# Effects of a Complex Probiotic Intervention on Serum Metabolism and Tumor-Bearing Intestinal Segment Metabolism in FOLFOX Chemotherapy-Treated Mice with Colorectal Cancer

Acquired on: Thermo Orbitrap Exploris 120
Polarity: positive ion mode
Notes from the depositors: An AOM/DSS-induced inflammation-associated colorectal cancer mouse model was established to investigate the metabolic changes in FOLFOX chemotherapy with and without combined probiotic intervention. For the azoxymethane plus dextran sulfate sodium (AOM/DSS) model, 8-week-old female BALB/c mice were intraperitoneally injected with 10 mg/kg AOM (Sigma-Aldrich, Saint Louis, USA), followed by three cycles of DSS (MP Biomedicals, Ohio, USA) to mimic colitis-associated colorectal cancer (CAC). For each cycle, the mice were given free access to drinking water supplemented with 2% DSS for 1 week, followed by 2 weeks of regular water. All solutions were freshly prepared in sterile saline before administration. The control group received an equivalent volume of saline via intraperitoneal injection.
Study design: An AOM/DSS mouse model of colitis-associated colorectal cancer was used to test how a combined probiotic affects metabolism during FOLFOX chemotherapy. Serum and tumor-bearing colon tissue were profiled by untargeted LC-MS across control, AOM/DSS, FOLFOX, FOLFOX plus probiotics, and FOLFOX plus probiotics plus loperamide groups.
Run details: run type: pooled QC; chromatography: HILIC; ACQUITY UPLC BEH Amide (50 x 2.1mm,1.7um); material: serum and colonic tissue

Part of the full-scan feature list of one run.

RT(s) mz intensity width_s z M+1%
172 330.010 1.0e6 10 - -
172 743.159 9.4e5 3 - -
172 288.983 6.8e5 7 - -
172 325.162 6.7e5 4 - -
172 143.118 6.5e5 3 - -
172 147.113 4.6e5 8 - -
172 119.084 4.6e5 3 - -
172 868.173 4.5e5 3 - -
172 371.265 4.0e5 7 - -
172 202.107 2.9e5 3 - -
172 253.067 2.4e5 3 - -
172 765.142 2.3e5 3 - -
173 265.070 9.7e5 3 1 15
173 200.077 5.3e5 3 - -
173 390.085 3.9e5 3 - -
173 241.103 3.4e5 3 - -
173 377.182 2.7e5 3 - -
173 200.023 7.5e5 9 - -
173 219.097 4.6e5 3 - -
173 352.123 4.4e5 4 - -
173 274.274 3.1e5 14 - -
173 222.059 2.4e5 5 - -
174 278.117 1.4e6 3 - -
174 118.090 8.3e5 5 - -
174 138.074 6.2e5 5 - -
174 264.101 4.4e5 5 - -
174 310.965 3.5e5 5 - -
174 371.228 3.3e5 3 - -
174 420.018 3.2e5 5 - -
174 419.999 2.5e5 5 - -
175 119.118 3.3e6 5 1 6
175 274.187 2.1e6 5 1 11
175 162.112 1.2e6 3 - -
175 310.140 8.5e5 3 - -
175 232.154 7.0e5 3 - -
175 557.125 6.3e5 3 - -
175 307.095 4.8e5 3 - -
175 223.031 3.9e5 3 - -
175 272.160 3.3e5 3 - -
175 165.054 2.5e6 3 - -
175 124.024 1.6e6 9 - -
175 299.118 1.6e6 3 - -
175 136.076 1.1e6 3 - -
175 169.986 9.1e5 7 - -
175 106.086 8.7e5 3 - -
175 315.092 8.5e5 3 - -
175 329.065 8.4e5 3 - -
175 433.248 7.6e5 3 - -
175 147.044 6.9e5 3 - -
175 316.186 6.9e5 3 - -
175 101.107 6.3e5 7 - -
175 164.109 6.0e5 5 - -
175 185.960 5.0e5 7 - -
175 98.975 4.5e5 9 - -
175 123.044 3.5e5 3 - -
175 174.112 2.4e5 3 - -
176 276.180 3.5e6 3 - -
176 145.133 1.7e6 3 - -
176 141.066 1.3e6 3 - -
176 142.035 1.3e6 10 1 16
176 129.113 1.0e6 11 - -
176 166.051 1.0e6 10 - -
176 309.138 8.8e5 4 - -
176 318.191 8.6e5 3 - -
176 188.128 7.1e5 6 - -
176 171.149 6.6e5 20 - -
176 184.003 4.0e5 5 - -
176 180.102 4.0e5 3 - -
176 168.025 2.5e5 4 - -
177 237.181 9.1e5 9 - -
177 274.049 8.5e5 5 - -
177 158.012 8.3e5 10 - -
177 161.128 7.8e5 5 - -
177 129.102 2.5e5 15 - -
177 246.145 1.7e6 3 - -
177 85.028 1.2e6 3 - -
177 313.057 7.3e5 3 - -
177 284.100 5.9e5 4 - -
178 305.207 3.4e6 3 - -
178 85.029 2.6e6 3 - -
178 214.039 2.3e6 3 - -
178 198.061 2.1e6 3 - -
178 145.049 1.6e6 3 - -
178 239.087 1.6e6 3 - -
178 144.102 1.3e6 5 - -
178 296.124 8.6e5 3 - -
178 255.065 8.0e5 3 - -
178 117.067 7.9e5 3 - -
178 329.032 7.7e5 4 - -
178 100.113 7.5e5 3 - -
178 71.068 5.2e5 4 - -
178 245.124 3.9e5 3 - -
178 200.103 3.6e5 4 - -
178 347.193 2.8e5 4 - -
178 357.214 2.5e5 7 - -
179 323.039 1.9e6 3 - -
179 75.055 3.3e5 3 - -
179 290.182 2.9e5 4 - -
179 201.934 6.3e5 5 - -
179 134.117 3.8e5 5 - -
179 156.149 3.2e5 17 - -
180 278.952 2.6e6 8 1 15
180 160.901 2.0e6 3 - -
180 294.929 1.9e6 8 - -
180 183.005 1.5e6 3 - -
180 193.980 1.4e6 3 - -
180 370.754 1.3e6 2 - -
180 476.744 7.3e5 2 - -
180 195.881 4.9e5 2 - -
180 196.952 4.7e5 3 - -
180 350.896 3.2e5 9 - -
180 120.966 3.0e5 7 - -
180 296.927 2.5e5 8 - -
181 140.047 2.8e6 5 - -
181 387.936 2.3e6 3 - -
181 376.929 2.1e6 6 1 19
181 218.943 2.1e6 6 - -
181 438.033 1.6e6 3 - -
181 289.959 1.5e6 3 - -
181 392.906 1.4e6 5 - -
181 139.914 9.7e5 8 - -
181 474.906 7.7e5 5 - -
181 389.934 7.0e5 2 - -
181 490.883 6.4e5 5 - -
181 274.909 5.2e5 5 - -
181 279.110 4.3e5 5 - -
181 552.809 3.7e5 4 - -
181 293.858 2.6e5 5 - -
181 291.974 2.5e5 4 - -
181 257.993 2.5e5 5 - -
181 375.803 2.2e5 6 - -
181 316.920 3.0e6 5 1 8
181 414.897 1.8e6 4 - -
181 485.913 1.0e6 3 - -
181 122.924 7.9e5 5 - -
181 166.950 7.4e5 5 - -
181 583.890 7.4e5 3 - -
181 634.764 6.0e5 3 - -
181 237.892 6.0e5 5 - -
181 416.895 5.8e5 4 - -
181 572.883 5.4e5 5 - -
181 112.896 4.8e5 6 - -
181 588.859 4.0e5 4 - -
181 512.740 3.7e5 5 - -
181 650.786 3.3e5 3 - -
181 394.904 3.1e5 5 - -
181 308.850 3.0e5 3 - -
181 614.812 2.9e5 4 - -
181 574.881 2.8e5 5 - -
181 208.013 2.6e5 5 - -
181 389.952 2.6e5 3 - -
181 516.832 2.5e5 4 - -
181 612.816 2.5e5 5 - -
182 532.845 3.1e6 3 - -
182 238.913 3.1e6 4 - -
182 434.867 2.7e6 3 - -
182 192.906 2.7e6 5 - -
182 962.681 2.6e6 3 1 30
182 584.814 2.5e6 4 1 14
182 668.738 2.0e6 4 1 28
182 960.691 1.8e6 3 - -
182 318.878 1.7e6 4 - -
182 920.756 1.6e6 3 - -
182 964.662 1.5e6 3 1 35
182 866.689 1.5e6 3 - -
182 532.805 1.4e6 5 - -
182 388.860 1.3e6 4 - -
182 512.874 1.2e6 4 - -
182 140.936 1.2e6 5 - -
182 632.787 1.1e6 3 - -
182 922.755 1.1e6 3 - -
182 865.698 1.1e6 3 - -
182 1060.658 1.1e6 3 - -
182 474.803 1.0e6 4 - -
182 728.797 1.0e6 3 - -
182 624.750 1.0e6 3 - -
182 376.825 9.9e5 4 - -
182 1062.638 9.4e5 3 - -
182 728.761 9.2e5 3 - -
182 835.682 9.0e5 3 - -
182 220.901 8.7e5 4 - -
182 804.672 8.5e5 3 - -
182 610.851 7.8e5 3 - -
182 432.851 7.8e5 4 - -
182 716.744 7.7e5 3 - -
182 966.642 7.6e5 3 - -
182 836.673 6.9e5 3 - -
182 786.693 6.5e5 3 - -
182 514.832 6.2e5 3 - -
182 534.805 6.2e5 5 - -
182 736.711 6.1e5 3 - -
182 390.858 5.8e5 3 - -
182 933.660 5.8e5 3 - -
182 194.905 5.7e5 5 - -
182 884.672 5.5e5 3 - -
182 454.832 5.2e5 5 - -
182 610.720 5.1e5 3 - -
182 904.640 5.1e5 3 1 82
182 433.845 5.0e5 3 - -
182 837.666 5.0e5 3 - -
